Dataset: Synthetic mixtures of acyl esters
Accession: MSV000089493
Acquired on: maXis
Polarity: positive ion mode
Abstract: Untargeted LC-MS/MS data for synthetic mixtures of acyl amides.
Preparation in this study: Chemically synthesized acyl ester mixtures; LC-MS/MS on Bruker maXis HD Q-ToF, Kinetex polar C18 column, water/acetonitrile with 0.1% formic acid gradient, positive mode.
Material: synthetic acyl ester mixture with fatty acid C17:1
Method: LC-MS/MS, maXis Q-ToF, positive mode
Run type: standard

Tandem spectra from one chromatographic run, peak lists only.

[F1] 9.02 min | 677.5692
m/z | relative abundance
:--- | :---
677.5713 | 1.000
675.5477 | 0.022
674.5363 | 0.021
675.5011 | 0.014

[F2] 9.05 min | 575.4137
m/z | relative abundance
:--- | :---
575.4135 | 1.000
324.2905 | 0.151
325.2912 | 0.048
310.3093 | 0.047
572.5151 | 0.033
573.3910 | 0.030
530.4854 | 0.028

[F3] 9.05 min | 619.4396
m/z | relative abundance
:--- | :---
352.3574 | 1.000
619.4388 | 0.946
353.3610 | 0.232
540.0140 | 0.069
617.4334 | 0.058
350.3424 | 0.057

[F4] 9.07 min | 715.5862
m/z | relative abundance
:--- | :---
715.5863 | 1.000
545.4575 | 0.115
531.4442 | 0.086
447.3433 | 0.085
573.4838 | 0.060
574.4971 | 0.033
546.4631 | 0.031
448.3407 | 0.027
221.1161 | 0.022
533.4410 | 0.017
254.1114 | 0.016
283.1179 | 0.016

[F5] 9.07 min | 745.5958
m/z | relative abundance
:--- | :---
745.5968 | 1.000
743.6135 | 0.129
181.0836 | 0.022
329.1613 | 0.014

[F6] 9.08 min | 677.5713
m/z | relative abundance
:--- | :---
677.5683 | 1.000
674.5433 | 0.183
675.5478 | 0.091
237.1111 | 0.053
221.1144 | 0.047
405.3003 | 0.043
197.0747 | 0.041

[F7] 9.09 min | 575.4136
m/z | relative abundance
:--- | :---
575.4121 | 1.000
324.2896 | 0.269
573.4802 | 0.089
282.2404 | 0.065
325.2952 | 0.065
573.3938 | 0.035
532.4721 | 0.033
264.2314 | 0.027
329.1538 | 0.027
533.4760 | 0.023
209.0804 | 0.022
253.1049 | 0.021
209.1126 | 0.018
181.0849 | 0.018
191.0674 | 0.017

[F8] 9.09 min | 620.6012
m/z | relative abundance
:--- | :---
352.3574 | 1.000
353.3627 | 0.244
540.0074 | 0.063
477.9912 | 0.048
617.4355 | 0.045
313.1604 | 0.041
193.0796 | 0.040
209.0771 | 0.031
618.4429 | 0.031
277.1457 | 0.027
268.2668 | 0.026
287.9550 | 0.026

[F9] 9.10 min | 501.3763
m/z | relative abundance
:--- | :---
501.3752 | 1.000
195.0972 | 0.040
179.0676 | 0.035
499.3810 | 0.033
499.2507 | 0.029
305.1711 | 0.029

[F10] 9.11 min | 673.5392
m/z | relative abundance
:--- | :---
673.5393 | 1.000
405.2972 | 0.165
671.5764 | 0.036
503.4009 | 0.028
197.0802 | 0.028
406.3037 | 0.027
195.0951 | 0.025
391.2784 | 0.024
181.0845 | 0.020
237.1143 | 0.018
177.0873 | 0.018
489.3952 | 0.018
475.3680 | 0.017
407.3028 | 0.014

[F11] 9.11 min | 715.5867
m/z | relative abundance
:--- | :---
715.5837 | 1.000
447.3430 | 0.142
559.4715 | 0.110
573.4879 | 0.090
545.4557 | 0.063
713.5800 | 0.050
448.3528 | 0.048
713.4557 | 0.043
267.1163 | 0.038
181.0834 | 0.036
531.4389 | 0.036
546.4629 | 0.031
209.0766 | 0.031
235.1334 | 0.031
329.1565 | 0.029
574.4849 | 0.027
237.1081 | 0.026
309.1254 | 0.023
385.2176 | 0.023
560.4751 | 0.023
713.6564 | 0.023
197.0759 | 0.023
266.1107 | 0.022
397.1815 | 0.022
339.1804 | 0.021

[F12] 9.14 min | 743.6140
m/z | relative abundance
:--- | :---
743.6157 | 1.000
741.5923 | 0.107
741.4484 | 0.092
197.0775 | 0.057
741.6435 | 0.052
503.4040 | 0.051
504.4126 | 0.047
267.1179 | 0.042
181.0825 | 0.041
179.1047 | 0.039
461.3617 | 0.039
367.1735 | 0.035
